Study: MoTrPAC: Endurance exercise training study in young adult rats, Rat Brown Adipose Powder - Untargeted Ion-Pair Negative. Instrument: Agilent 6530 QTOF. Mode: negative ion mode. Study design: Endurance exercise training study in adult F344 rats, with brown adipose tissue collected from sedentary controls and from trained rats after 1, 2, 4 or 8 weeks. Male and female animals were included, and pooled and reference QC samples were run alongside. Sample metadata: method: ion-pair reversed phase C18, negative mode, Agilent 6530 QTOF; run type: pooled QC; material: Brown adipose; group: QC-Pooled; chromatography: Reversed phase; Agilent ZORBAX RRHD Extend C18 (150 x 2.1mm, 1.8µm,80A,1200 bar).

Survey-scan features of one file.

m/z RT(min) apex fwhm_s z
657.278 15.19 2.7e3 5 -
849.204 15.19 2.6e3 4 -
593.367 15.19 2.5e3 5 -
849.066 15.19 2.4e3 12 -
459.299 15.20 7.0e3 5 -
593.304 15.20 5.3e3 5 -
419.277 15.20 3.7e3 5 -
502.294 15.22 8.6e3 6 1
425.258 15.22 7.8e3 6 -
431.277 15.22 7.3e3 5 1
571.854 15.22 6.6e3 14 -
971.190 15.22 5.4e3 5 -
367.232 15.22 3.9e3 17 1
826.786 15.22 3.8e3 12 -
231.944 15.22 3.8e3 13 -
719.276 15.22 2.9e3 4 -
356.280 15.22 2.8e3 5 -
801.529 15.22 2.7e3 4 -
1081.718 15.22 2.5e3 11 -
801.234 15.24 9.8e3 5 1
604.363 15.24 9.5e3 6 -
526.304 15.24 7.7e3 4 -
386.196 15.24 7.2e3 4 -
549.320 15.24 6.8e3 6 1
458.349 15.24 6.8e3 6 1
461.323 15.24 6.8e3 5 1
886.212 15.24 6.8e3 5 1
435.297 15.24 6.7e3 5 1
713.353 15.24 6.4e3 4 1
383.221 15.24 5.5e3 4 1
656.831 15.24 5.4e3 13 -
506.293 15.24 4.9e3 5 1
753.291 15.24 4.3e3 5 1
368.280 15.24 4.2e3 5 -
692.315 15.24 4.1e3 6 1
673.368 15.24 4.0e3 6 1
543.327 15.24 3.9e3 6 -
1056.167 15.24 3.8e3 5 -
733.227 15.24 3.6e3 5 -
648.249 15.24 3.4e3 4 -
205.083 15.24 3.4e3 5 -
161.093 15.24 3.3e3 6 -
923.652 15.24 3.2e3 4 1
1141.144 15.24 2.9e3 4 -
862.269 15.24 2.3e3 4 -
687.384 15.25 1.0e4 5 1
563.272 15.25 8.0e3 5 -
668.314 15.25 6.5e3 4 -
924.371 15.25 5.7e3 5 1
469.286 15.25 5.3e3 5 -
585.303 15.25 4.4e3 5 -
684.409 15.25 4.0e3 5 1
838.270 15.25 3.4e3 5 -
398.328 15.25 2.7e3 6 -
1019.649 15.27 7.1e3 5 1
707.210 15.27 6.0e3 3 -
792.188 15.27 3.0e3 3 -
877.165 15.27 2.9e3 5 -
1126.609 15.27 2.7e3 5 -
513.312 15.27 2.5e3 5 -
1041.632 15.27 2.3e3 5 1
914.608 15.27 2.3e3 4 -
1032.589 15.29 7.7e3 5 1
622.234 15.29 6.0e3 5 1
534.282 15.29 5.1e3 5 -
796.549 15.29 4.0e3 4 1
1117.565 15.29 3.6e3 5 1
727.413 15.29 3.1e3 7 1
577.423 15.29 2.9e3 4 -
444.198 15.29 2.6e3 5 -
521.309 15.29 2.4e3 7 -
806.502 15.30 5.0e3 8 -
820.517 15.30 3.9e3 7 1
528.474 15.30 3.8e3 14 1
721.327 15.30 3.3e3 7 1
857.528 15.30 3.2e3 5 1
382.296 15.30 3.0e3 7 -
664.416 15.30 2.7e3 5 1
854.551 15.30 2.6e3 4 -
520.306 15.30 2.2e3 4 -
455.410 15.32 8.8e3 5 -
540.332 15.32 6.8e3 5 1
414.269 15.32 4.9e3 4 -
807.507 15.32 4.8e3 6 1
1134.656 15.32 4.7e3 5 1
804.537 15.32 4.0e3 4 -
527.409 15.32 3.8e3 4 1
724.302 15.32 3.4e3 8 1
477.392 15.32 3.0e3 4 -
1131.678 15.32 2.8e3 4 -
530.309 15.32 2.7e3 15 -
353.216 15.32 2.5e3 12 -
718.355 15.32 2.3e3 6 -
472.233 15.34 1.1e4 6 1
143.991 15.34 4.2e3 31 -
904.569 15.34 3.0e3 5 1
391.208 15.34 2.8e3 5 -
502.374 15.34 2.7e3 8 -
376.253 15.34 2.6e3 6 -
394.183 15.34 2.4e3 5 -
484.365 15.35 7.8e3 5 1
950.387 15.35 6.3e3 6 1
351.222 15.35 6.0e3 5 -
1067.649 15.35 5.6e3 5 1
487.340 15.35 5.1e3 6 1
569.345 15.35 4.4e3 5 1
1152.627 15.35 4.0e3 5 1
381.247 15.35 3.8e3 13 -
205.083 15.35 2.8e3 6 -
982.673 15.35 2.7e3 5 1
982.209 15.37 9.3e3 9 1
1004.338 15.37 6.7e3 8 1
1067.186 15.37 5.7e3 12 1
401.267 15.37 4.9e3 4 -
413.293 15.37 4.4e3 6 -
1152.163 15.37 4.2e3 12 1
742.272 15.37 4.2e3 5 1
265.218 15.37 3.7e3 5 -
912.225 15.37 3.5e3 4 -
405.223 15.37 2.6e3 4 -
827.251 15.37 2.5e3 4 -
1094.655 15.37 2.2e3 4 1
1058.604 15.39 7.2e3 5 1
684.299 15.39 5.1e3 5 -
283.264 15.39 4.9e3 40 -
485.283 15.39 4.0e3 5 -
1143.580 15.39 3.9e3 5 1
966.640 15.39 3.6e3 5 -
957.594 15.40 8.9e3 4 1
818.204 15.40 8.5e3 7 1
903.181 15.40 5.2e3 6 1
363.221 15.40 4.1e3 6 -
541.291 15.40 3.5e3 5 1
1064.552 15.40 2.7e3 5 -
560.380 15.40 2.3e3 6 -
645.278 15.40 2.2e3 5 -
980.579 15.40 2.2e3 4 -
1078.668 15.42 1.1e4 6 1
1030.353 15.42 8.4e3 10 1
1084.618 15.42 8.1e3 5 1
437.291 15.42 7.8e3 5 -
662.365 15.42 7.3e3 5 1
1163.646 15.42 4.9e3 7 1
1169.595 15.42 4.3e3 5 1
988.159 15.42 3.4e3 7 -
506.321 15.42 2.9e3 5 1
1073.135 15.42 2.9e3 7 -
622.374 15.42 2.7e3 7 -
421.291 15.42 2.6e3 4 -
566.351 15.42 2.4e3 5 -
665.340 15.44 8.3e3 6 1
1189.660 15.44 6.8e3 4 1
729.384 15.44 6.2e3 6 1
435.252 15.44 5.3e3 6 -
613.287 15.44 4.5e3 5 1
498.248 15.44 3.3e3 8 -
859.543 15.44 2.6e3 4 1
715.368 15.44 2.3e3 4 -
698.264 15.44 2.2e3 6 -
923.246 15.45 1.2e4 6 1
748.549 15.45 9.5e3 5 1
1008.224 15.45 9.0e3 6 1
420.198 15.45 6.7e3 5 1
1093.201 15.45 6.5e3 6 1
417.224 15.45 5.4e3 5 1
633.353 15.45 5.2e3 6 1
1178.179 15.45 4.3e3 6 1
729.424 15.45 3.2e3 7 -
630.377 15.45 3.0e3 6 1
537.416 15.45 2.7e3 7 1
848.581 15.47 9.2e3 5 1
603.439 15.47 9.0e3 4 1
395.247 15.47 6.6e3 4 -
315.233 15.47 5.7e3 5 1
435.128 15.47 5.1e3 5 -
423.172 15.47 3.4e3 4 -
681.375 15.47 2.7e3 4 -
279.233 15.47 2.6e3 7 -
457.401 15.47 2.3e3 7 -
677.455 15.49 6.7e3 4 -
607.494 15.49 5.6e3 5 -
655.473 15.49 5.0e3 3 1
822.568 15.49 4.9e3 4 1
509.147 15.49 2.4e3 5 -
494.214 15.50 3.2e3 8 -
1109.185 15.52 8.5e3 6 1
439.275 15.52 3.8e3 5 -
1120.667 15.52 3.7e3 5 1
1179.630 15.52 2.4e3 5 1
241.217 15.54 1.0e4 5 1
1194.163 15.54 6.9e3 6 1
411.300 15.54 5.7e3 5 -
1094.652 15.54 4.3e3 5 1
506.303 15.54 2.9e3 5 -
640.348 15.54 2.6e3 4 -
766.302 15.54 2.4e3 5 -
606.238 15.55 7.1e3 6 -
691.216 15.55 5.7e3 7 1
483.301 15.55 3.1e3 5 -
1058.592 15.55 3.1e3 5 1
946.147 15.55 2.7e3 4 -
518.287 15.55 2.7e3 5 -
654.363 15.55 2.5e3 8 1
776.193 15.57 4.7e3 6 1
743.446 15.57 4.5e3 7 1
861.171 15.57 3.7e3 5 -
626.305 15.57 2.5e3 5 -
925.539 15.57 2.5e3 5 -
499.280 15.57 2.3e3 4 -
538.350 15.58 7.6e3 7 1
470.213 15.58 6.5e3 5 1
467.240 15.58 4.0e3 5 -
798.564 15.58 3.9e3 6 1
504.309 15.58 3.1e3 6 -
782.569 15.58 3.0e3 4 1
487.140 15.58 2.6e3 4 -
796.257 15.58 2.5e3 5 -
711.281 15.58 2.5e3 6 -
708.395 15.58 2.3e3 6 -
714.431 15.58 2.2e3 4 -
623.416 15.60 9.6e3 7 1
466.295 15.60 5.1e3 6 -
485.144 15.60 4.6e3 5 -
606.378 15.60 4.2e3 6 1
358.296 15.60 3.2e3 4 -
558.260 15.60 2.5e3 5 -
631.259 15.62 1.1e4 5 1
609.351 15.62 9.6e3 5 1
716.237 15.62 9.3e3 6 1
801.215 15.62 7.7e3 5 -
886.192 15.62 6.3e3 5 1
971.169 15.62 5.8e3 5 -
546.283 15.62 5.6e3 7 -
594.345 15.62 5.2e3 5 -
737.486 15.62 3.9e3 5 1
1056.148 15.62 3.7e3 5 1
699.384 15.62 3.0e3 6 -
520.313 15.62 3.0e3 8 -
464.293 15.62 2.9e3 5 -
1141.125 15.62 2.6e3 6 1
605.456 15.63 8.6e3 3 -
560.224 15.63 7.0e3 6 1
656.316 15.63 5.7e3 6 1
645.201 15.63 5.6e3 4 1
730.178 15.63 5.0e3 5 1
900.135 15.63 3.6e3 4 -
402.297 15.63 3.3e3 76 -
472.269 15.63 3.1e3 6 -
815.157 15.63 3.0e3 5 -
985.110 15.63 2.4e3 5 -
826.270 15.65 4.9e3 7 1
911.247 15.65 3.9e3 7 1
741.291 15.65 3.6e3 7 1
650.370 15.65 2.4e3 7 -
883.676 15.67 1.1e4 5 1
788.581 15.67 1.0e4 4 1
299.259 15.67 8.3e3 6 1
547.278 15.67 6.4e3 6 -
437.312 15.67 4.5e3 5 -
774.565 15.67 4.0e3 7 1
802.213 15.67 3.2e3 8 1
996.224 15.67 2.8e3 8 1
1081.203 15.67 2.6e3 7 1
972.168 15.67 2.5e3 8 -
443.239 15.68 1.1e4 6 1
461.145 15.68 9.7e3 6 1
449.188 15.68 9.6e3 6 1
609.527 15.68 5.4e3 9 1
642.365 15.68 4.6e3 7 1
680.295 15.68 4.2e3 6 1
528.216 15.68 3.8e3 7 -
531.192 15.68 3.8e3 4 -
748.435 15.68 3.5e3 4 1
965.679 15.68 2.9e3 4 -
534.166 15.68 2.3e3 5 -
800.581 15.68 2.3e3 4 -
678.393 15.68 2.2e3 9 1
379.160 15.68 2.2e3 4 -
751.409 15.68 2.1e3 5 -
953.042 15.70 2.6e3 15 -
458.169 15.70 2.3e3 6 -
416.284 15.72 7.6e3 6 1
433.292 15.72 6.9e3 6 1
316.921 15.72 5.5e3 26 -
370.296 15.72 4.2e3 6 -
1038.018 15.72 2.7e3 7 -
509.311 15.72 2.6e3 8 -
566.101 15.72 2.5e3 22 -
537.321 15.72 2.2e3 4 -
869.557 15.72 2.2e3 13 -
631.470 15.73 6.4e3 4 1
231.944 15.73 5.5e3 25 -
508.308 15.73 4.2e3 6 -
565.287 15.75 9.1e3 5 1
650.264 15.75 5.1e3 5 1
540.366 15.75 4.5e3 6 -
802.595 15.75 4.0e3 5 1
384.312 15.75 3.5e3 9 1
820.220 15.75 3.2e3 6 -
387.287 15.75 2.7e3 6 -
496.229 15.75 2.5e3 5 -
905.196 15.75 2.2e3 5 -
411.252 15.77 1.1e4 5 1
543.341 15.77 1.0e4 6 1
852.612 15.77 7.6e3 5 1
735.242 15.77 4.6e3 5 1
706.312 15.77 4.3e3 6 1
1003.670 15.77 2.5e3 4 1
390.311 15.77 2.4e3 5 -
990.174 15.77 2.3e3 8 -
1108.713 15.78 8.8e3 5 1
664.381 15.78 6.2e3 5 1
465.298 15.78 3.1e3 6 1
522.321 15.78 2.6e3 4 -
1095.217 15.80 1.1e4 8 1
1180.192 15.80 8.9e3 8 1
667.355 15.80 6.1e3 6 1
1193.692 15.80 5.2e3 5 1
790.596 15.80 3.3e3 5 -
472.242 15.80 2.6e3 11 -
508.335 15.80 2.3e3 5 -
352.210 15.82 5.1e3 5 -
349.237 15.82 4.4e3 4 -
464.286 15.82 2.2e3 11 -
952.402 15.83 7.5e3 6 1
415.308 15.83 4.6e3 5 1
447.309 15.83 2.6e3 6 -
431.311 15.83 2.5e3 6 -
651.078 15.85 2.9e3 23 -
868.063 15.85 2.6e3 18 -
996.741 15.87 9.5e3 10 -
1081.718 15.87 7.8e3 18 -
494.300 15.87 5.6e3 54 1
602.348 15.87 3.5e3 6 -
610.373 15.87 3.1e3 9 1
1122.995 15.87 2.4e3 8 1
826.786 15.88 1.1e4 19 -
401.899 15.88 1.1e4 25 -
317.249 15.88 2.4e3 4 -
712.438 15.88 2.2e3 7 -
911.764 15.90 1.0e4 19 -
715.415 15.90 6.7e3 6 1
1166.696 15.90 6.6e3 9 -
250.145 15.90 5.1e3 5 -
508.313 15.90 3.4e3 5 -
593.479 15.90 3.1e3 15 1
450.299 15.90 3.0e3 6 -
755.443 15.90 2.7e3 7 1
524.303 15.90 2.1e3 4 -
744.287 15.92 9.3e3 5 1
829.265 15.92 7.9e3 5 1
914.242 15.92 5.5e3 5 -
999.219 15.92 4.7e3 5 -
1084.195 15.92 4.0e3 4 -
491.319 15.92 3.8e3 7 -
571.354 15.92 3.1e3 6 -
1169.175 15.92 2.9e3 4 -
390.226 15.93 1.0e4 5 -
387.252 15.93 7.5e3 6 1
486.379 15.93 7.2e3 7 1
1075.153 15.93 5.1e3 5 -
489.357 15.93 4.3e3 6 1
1160.130 15.93 3.7e3 4 -
1032.368 15.93 3.4e3 7 1
905.197 15.95 9.0e3 5 -
990.175 15.95 7.2e3 5 -
970.671 15.95 4.1e3 4 1
457.329 15.95 2.2e3 6 -
961.628 15.97 6.4e3 4 1
828.612 15.97 5.5e3 9 1
1173.628 15.97 5.5e3 5 1
543.307 15.97 5.3e3 5 -
1075.714 15.97 4.0e3 6 1
647.290 15.97 3.5e3 4 -
644.318 15.97 2.7e3 4 -
143.992 15.98 5.6e3 28 -
437.268 15.98 5.4e3 8 1
562.356 15.98 5.2e3 7 1
835.547 15.98 5.0e3 6 1
834.532 15.98 3.2e3 15 -
568.362 16.00 8.9e3 5 -
1190.719 16.00 5.5e3 6 1
749.358 16.00 5.1e3 7 1
500.263 16.00 4.4e3 8 -
558.331 16.00 4.2e3 8 1
746.384 16.00 3.3e3 5 1
848.548 16.00 3.3e3 13 1
1187.743 16.00 2.9e3 5 1
355.264 16.02 9.2e3 6 1
309.280 16.02 2.8e3 5 -
611.526 16.03 6.9e3 4 1
578.367 16.03 2.6e3 12 -
878.627 16.03 2.2e3 4 -
752.332 16.05 4.4e3 11 -
293.248 16.05 4.2e3 7 -
391.256 16.05 2.4e3 5 -
1056.819 16.07 6.0e3 5 1
506.326 16.07 5.9e3 6 1
945.576 16.07 3.3e3 7 1
504.217 16.07 3.2e3 7 -
